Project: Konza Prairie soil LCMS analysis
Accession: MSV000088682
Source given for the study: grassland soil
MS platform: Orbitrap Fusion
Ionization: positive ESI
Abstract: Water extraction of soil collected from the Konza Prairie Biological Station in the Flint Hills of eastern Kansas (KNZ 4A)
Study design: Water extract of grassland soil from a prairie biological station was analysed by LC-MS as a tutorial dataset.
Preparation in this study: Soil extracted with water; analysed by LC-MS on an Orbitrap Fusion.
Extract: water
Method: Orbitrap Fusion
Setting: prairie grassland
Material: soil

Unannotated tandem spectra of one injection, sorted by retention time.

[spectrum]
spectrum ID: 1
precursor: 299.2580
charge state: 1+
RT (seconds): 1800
#mz	RA
68.930	90
80.996	85
82.927	70
95.039	100
96.953	50
98.873	39
107.050	34
109.141	36
111.019	45
268.308	100

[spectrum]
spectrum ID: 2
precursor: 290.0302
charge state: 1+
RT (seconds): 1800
#mz	RA
250.104	4
270.025	58
288.068	100

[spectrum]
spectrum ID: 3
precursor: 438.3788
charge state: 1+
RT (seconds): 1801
#mz	RA
56.928	26
71.026	22
85.073	17
88.928	100
132.896	86
177.185	8
195.082	9
238.986	10
297.195	8
406.187	8

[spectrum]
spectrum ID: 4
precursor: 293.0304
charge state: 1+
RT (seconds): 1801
#mz	RA
107.140	3
137.058	3
149.071	6
159.041	4
173.020	3
247.079	3
261.107	8
272.988	35
275.110	3
290.954	100

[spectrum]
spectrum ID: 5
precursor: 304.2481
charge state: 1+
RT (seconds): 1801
#mz	RA
68.992	74
81.027	93
95.046	88
96.902	44
107.028	44
109.043	51
111.086	100
120.962	55
123.028	39
135.022	66

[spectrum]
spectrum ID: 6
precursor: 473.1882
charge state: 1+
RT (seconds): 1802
#mz	RA
111.998	100
112.931	44
113.938	10

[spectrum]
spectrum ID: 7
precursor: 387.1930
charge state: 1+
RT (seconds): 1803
#mz	RA
82.961	9
101.010	5
174.927	54
226.922	6
231.002	19
275.032	25
331.171	100

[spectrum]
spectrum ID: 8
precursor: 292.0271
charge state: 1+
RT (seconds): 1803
#mz	RA
272.058	31
290.041	93
292.030	100

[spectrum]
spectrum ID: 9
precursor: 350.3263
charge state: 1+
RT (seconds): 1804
#mz	RA
56.897	52
71.004	37
88.978	100
133.030	26
151.056	27
207.084	13
212.871	13
227.024	15
290.291	12
318.302	47

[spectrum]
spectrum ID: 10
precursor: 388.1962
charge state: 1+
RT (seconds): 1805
#mz	RA
101.024	9
128.970	9
174.901	47
175.989	23
231.087	13
232.013	11
275.040	16
275.932	23
331.059	28
332.055	100

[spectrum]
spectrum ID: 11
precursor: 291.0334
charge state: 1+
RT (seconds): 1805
#mz	RA
250.902	4
270.989	47
288.945	100

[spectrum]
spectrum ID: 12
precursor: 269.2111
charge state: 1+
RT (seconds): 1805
#mz	RA
56.949	100
81.051	58
84.912	71
93.079	48
95.076	64
109.070	65
121.131	61
133.038	70
135.052	48
149.076	48

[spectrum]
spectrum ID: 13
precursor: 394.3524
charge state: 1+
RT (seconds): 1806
#mz	RA
56.987	21
71.062	26
85.035	19
86.872	5
88.873	100
133.062	55
150.982	9
177.087	9
195.093	13
362.284	8

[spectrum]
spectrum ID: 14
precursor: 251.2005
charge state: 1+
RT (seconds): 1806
#mz	RA
66.925	29
81.080	75
95.012	100
104.999	53
107.014	54
120.988	40
135.042	34
141.039	33
148.999	44
219.090	55

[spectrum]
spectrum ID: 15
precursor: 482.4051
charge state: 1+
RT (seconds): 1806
#mz	RA
56.951	23
71.032	33
84.957	23
88.985	100
102.944	17
111.062	18
112.042	18
133.038	76
177.227	16
283.086	20

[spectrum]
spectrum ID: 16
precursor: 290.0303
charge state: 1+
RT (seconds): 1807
#mz	RA
250.089	4
270.104	57
288.098	100

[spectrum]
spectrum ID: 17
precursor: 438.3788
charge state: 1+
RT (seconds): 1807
#mz	RA
56.922	33
70.951	22
84.965	21
88.939	100
133.006	78
176.943	11
195.121	10
237.922	8
239.003	14
315.109	8

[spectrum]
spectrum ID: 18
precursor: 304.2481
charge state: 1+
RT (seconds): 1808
#mz	RA
66.968	48
68.931	89
81.013	100
82.976	47
94.956	82
109.025	57
111.013	81
121.012	71
123.069	52
134.996	57

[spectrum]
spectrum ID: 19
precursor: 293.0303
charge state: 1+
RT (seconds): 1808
#mz	RA
109.052	3
149.014	4
158.897	4
233.146	3
252.982	4
261.152	7
272.955	33
275.182	3
290.974	100

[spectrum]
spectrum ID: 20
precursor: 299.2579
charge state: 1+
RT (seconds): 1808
#mz	RA
69.041	55
70.964	60
81.055	60
83.046	58
85.039	47
95.109	82
97.037	61
123.138	56
147.055	47
268.234	100

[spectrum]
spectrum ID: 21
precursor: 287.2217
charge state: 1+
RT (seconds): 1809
#mz	RA
68.918	55
80.971	76
82.880	72
95.017	100
97.029	45
109.104	64
121.029	79
133.101	39
135.010	91
229.046	62

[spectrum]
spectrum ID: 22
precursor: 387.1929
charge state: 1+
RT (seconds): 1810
#mz	RA
82.949	10
101.000	6
174.971	54
226.975	6
230.953	18
275.094	27
331.069	100

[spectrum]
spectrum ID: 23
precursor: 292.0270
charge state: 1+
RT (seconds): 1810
#mz	RA
272.066	35
290.069	100

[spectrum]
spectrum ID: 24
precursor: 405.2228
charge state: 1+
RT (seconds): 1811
#mz	RA
175.040	8
176.055	6
231.116	4
275.094	5
276.048	7
330.982	29
332.057	100
345.183	4
388.172	9

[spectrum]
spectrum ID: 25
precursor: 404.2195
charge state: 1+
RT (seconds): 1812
#mz	RA
174.912	11
230.988	8
274.990	9
331.175	100
387.170	7

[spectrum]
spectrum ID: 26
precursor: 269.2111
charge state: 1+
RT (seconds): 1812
#mz	RA
80.926	86
85.003	100
92.980	57
94.923	67
109.043	61
120.986	65
133.034	69
134.961	59
149.056	61
222.948	76

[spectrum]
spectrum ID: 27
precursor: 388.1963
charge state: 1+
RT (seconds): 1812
#mz	RA
100.916	26
111.076	25
129.004	34
146.950	32
175.000	50
175.938	23
275.062	24
308.210	30
331.158	24
332.051	100

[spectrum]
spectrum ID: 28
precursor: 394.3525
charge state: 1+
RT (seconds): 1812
#mz	RA
56.930	26
70.921	23
85.108	19
88.933	100
106.997	7
111.092	7
133.068	52
150.980	10
177.103	7
195.063	12

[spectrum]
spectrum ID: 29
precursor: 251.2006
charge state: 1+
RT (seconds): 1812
#mz	RA
67.005	50
80.921	41
95.066	100
104.987	46
107.053	28
109.057	50
121.072	31
149.088	43
191.046	31
218.938	51

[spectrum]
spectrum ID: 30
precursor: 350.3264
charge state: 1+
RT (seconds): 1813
#mz	RA
71.085	24
84.988	29
88.951	100
106.952	8
133.031	16
150.961	37
287.030	10
315.111	9
318.267	22
332.140	13

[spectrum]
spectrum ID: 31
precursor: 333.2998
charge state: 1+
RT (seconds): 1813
#mz	RA
70.911	43
84.932	40
88.927	100
116.045	88
133.146	45
181.112	45
194.938	51
268.999	41
273.213	53
301.063	61

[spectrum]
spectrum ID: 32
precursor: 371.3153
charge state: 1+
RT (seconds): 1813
#mz	RA
70.997	22
101.060	100
111.045	80
128.984	81
146.997	69
174.975	19
268.176	76
307.060	20
339.078	21
353.115	20

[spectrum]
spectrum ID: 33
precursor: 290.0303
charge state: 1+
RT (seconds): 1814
#mz	RA
160.062	3
250.048	3
270.056	62
288.109	100

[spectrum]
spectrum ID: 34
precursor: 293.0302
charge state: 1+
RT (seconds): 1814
#mz	RA
95.012	3
149.021	6
253.019	3
261.099	7
272.916	33
275.216	4
291.101	100

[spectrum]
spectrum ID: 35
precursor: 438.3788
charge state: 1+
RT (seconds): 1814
#mz	RA
56.976	19
71.023	27
84.953	23
89.008	100
117.037	13
133.032	69
151.080	14
177.005	19
239.151	11
343.064	7

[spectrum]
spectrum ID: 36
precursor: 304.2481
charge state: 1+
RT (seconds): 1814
#mz	RA
66.926	41
68.953	88
81.004	100
95.014	100
97.099	42
109.079	61
111.074	82
120.993	70
135.015	54
139.089	39

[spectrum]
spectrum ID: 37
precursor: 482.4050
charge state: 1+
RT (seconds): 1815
#mz	RA
56.902	13
71.061	20
85.070	21
88.906	100
112.149	21
116.991	10
133.042	77
137.034	11
429.248	14
450.169	10

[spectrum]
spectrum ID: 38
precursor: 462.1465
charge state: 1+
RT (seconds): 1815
#mz	RA
72.931	11
85.060	25
90.950	10
127.077	12
145.012	30
149.023	21
225.025	11
340.944	45
358.873	100
418.374	11

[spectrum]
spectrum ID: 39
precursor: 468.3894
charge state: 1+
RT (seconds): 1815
#mz	RA
57.009	25
84.921	33
89.077	100
112.022	39
133.017	97
164.976	23
177.107	24
203.026	23
271.117	86
424.251	23

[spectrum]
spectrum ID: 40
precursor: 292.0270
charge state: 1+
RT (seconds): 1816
#mz	RA
271.970	34
290.051	100

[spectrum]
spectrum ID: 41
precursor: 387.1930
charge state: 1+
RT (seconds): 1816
#mz	RA
56.984	7
82.983	11
101.022	7
105.064	12
174.917	64
226.987	9
231.008	17
274.953	33
331.084	100
387.194	10

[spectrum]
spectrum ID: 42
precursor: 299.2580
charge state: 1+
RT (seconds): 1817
#mz	RA
56.905	43
68.973	43
80.977	47
82.975	89
95.066	100
108.943	79
120.979	50
133.003	42
147.096	45
268.288	79

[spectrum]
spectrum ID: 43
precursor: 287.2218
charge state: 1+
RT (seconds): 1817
#mz	RA
68.899	78
82.951	56
94.912	100
97.022	49
107.008	61
111.046	52
120.946	96
139.026	49
222.991	51
229.016	57

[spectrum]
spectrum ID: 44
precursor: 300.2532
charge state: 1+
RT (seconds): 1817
#mz	RA
56.913	84
69.011	41
70.925	100
83.006	45
95.040	36
97.040	35
106.951	34
111.134	33
135.044	32
149.031	31

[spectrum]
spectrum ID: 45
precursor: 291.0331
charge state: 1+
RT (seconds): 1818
#mz	RA
250.931	3
270.996	49
288.975	100

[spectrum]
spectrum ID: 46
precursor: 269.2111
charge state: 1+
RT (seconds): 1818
#mz	RA
56.901	100
66.943	39
81.010	69
84.928	87
95.071	55
96.908	47
107.140	47
109.033	55
120.978	38
133.043	81

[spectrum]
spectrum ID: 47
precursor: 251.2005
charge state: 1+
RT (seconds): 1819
#mz	RA
80.912	65
83.066	42
93.052	52
94.926	100
105.064	53
107.007	46
109.092	54
140.925	43
148.971	60
219.010	44

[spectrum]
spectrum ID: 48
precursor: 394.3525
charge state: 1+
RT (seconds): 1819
#mz	RA
56.903	34
70.977	19
85.051	22
89.013	100
107.016	9
133.045	48
151.053	8
177.079	8
195.138	16
362.259	9

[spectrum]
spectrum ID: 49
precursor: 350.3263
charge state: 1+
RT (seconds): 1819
#mz	RA
56.901	33
70.939	28
84.911	21
88.945	100
132.983	25
150.978	24
207.080	7
213.121	7
318.211	39
332.042	13

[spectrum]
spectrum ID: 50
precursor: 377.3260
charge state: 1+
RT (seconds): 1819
#mz	RA
56.891	17
87.909	100
89.022	33
112.127	16
133.065	16
148.981	18
230.180	18
313.120	18
345.309	22
359.105	16

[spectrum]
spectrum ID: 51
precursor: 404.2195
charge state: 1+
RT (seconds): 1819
#mz	RA
118.978	4
175.066	11
231.067	9
274.993	10
331.055	100
387.134	7

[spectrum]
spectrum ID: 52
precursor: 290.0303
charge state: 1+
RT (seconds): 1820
#mz	RA
160.041	3
250.071	4
270.069	82
288.037	100

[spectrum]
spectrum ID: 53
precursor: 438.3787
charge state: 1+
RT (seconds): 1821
#mz	RA
56.932	18
71.012	18
85.085	19
88.985	100
132.955	62
151.016	8
177.053	9
239.106	9
276.069	7
420.267	9

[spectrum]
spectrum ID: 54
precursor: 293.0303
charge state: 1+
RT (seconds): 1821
#mz	RA
95.097	4
148.942	4
253.016	3
261.102	6
272.949	43
275.143	4
291.031	100

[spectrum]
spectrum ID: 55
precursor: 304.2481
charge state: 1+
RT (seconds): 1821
#mz	RA
68.908	75
80.973	97
95.031	88
106.975	42
109.014	53
111.038	100
121.016	74
122.950	43
135.104	51
139.046	50

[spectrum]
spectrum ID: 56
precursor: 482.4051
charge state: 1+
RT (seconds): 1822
#mz	RA
57.011	20
70.971	26
85.052	13
89.118	100
112.030	14
133.019	80
211.257	18
227.191	29
283.143	11
450.166	13

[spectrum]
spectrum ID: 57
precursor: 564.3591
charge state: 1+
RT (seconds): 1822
#mz	RA
87.006	9
88.934	100
112.077	19
133.056	91
133.974	6
152.109	7
177.073	20
227.010	8
265.152	6
278.284	6

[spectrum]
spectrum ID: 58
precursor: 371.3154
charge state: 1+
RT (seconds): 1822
#mz	RA
89.014	17
100.998	69
110.915	32
123.050	33
129.099	74
147.030	100
160.983	29
174.902	20
268.173	54
293.071	17

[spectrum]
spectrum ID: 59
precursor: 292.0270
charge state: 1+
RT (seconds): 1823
#mz	RA
271.983	34
290.004	100

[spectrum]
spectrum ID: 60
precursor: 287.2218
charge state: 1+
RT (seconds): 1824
#mz	RA
68.963	100
81.030	69
82.907	78
95.001	98
96.974	51
106.989	73
109.117	52
121.030	84
135.115	86
229.036	62
